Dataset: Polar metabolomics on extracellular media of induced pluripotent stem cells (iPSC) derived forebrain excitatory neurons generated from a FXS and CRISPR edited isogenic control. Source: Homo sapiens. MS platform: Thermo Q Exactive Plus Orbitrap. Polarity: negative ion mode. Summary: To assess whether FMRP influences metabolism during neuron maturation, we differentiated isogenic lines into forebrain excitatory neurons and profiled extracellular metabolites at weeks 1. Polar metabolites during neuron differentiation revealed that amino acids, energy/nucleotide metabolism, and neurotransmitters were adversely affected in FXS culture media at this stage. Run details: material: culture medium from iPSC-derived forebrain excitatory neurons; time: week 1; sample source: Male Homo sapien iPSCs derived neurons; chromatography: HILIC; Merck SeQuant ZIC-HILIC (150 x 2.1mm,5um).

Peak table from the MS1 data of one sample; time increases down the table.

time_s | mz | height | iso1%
970 | 106.044 | 3.1e4 | -
970 | 129.030 | 3.1e4 | -
970 | 106.036 | 3.0e4 | -
970 | 192.089 | 3.0e4 | -
972 | 145.040 | 3.8e4 | -
972 | 268.096 | 3.0e4 | -
972 | 206.046 | 2.9e4 | -
972 | 227.105 | 2.9e4 | -
972 | 93.000 | 2.8e4 | -
974 | 217.084 | 3.9e4 | -
974 | 215.057 | 3.8e4 | -
976 | 94.037 | 4.3e4 | -
976 | 92.928 | 3.3e4 | -
977 | 116.932 | 3.4e4 | -
977 | 135.894 | 2.9e4 | -
979 | 165.074 | 3.5e4 | -
982 | 116.924 | 3.6e4 | -
982 | 144.066 | 3.1e4 | -
983 | 156.894 | 3.0e4 | -
983 | 116.939 | 2.9e4 | -
985 | 209.068 | 3.8e4 | -
985 | 278.116 | 3.0e4 | -
985 | 165.066 | 2.9e4 | -
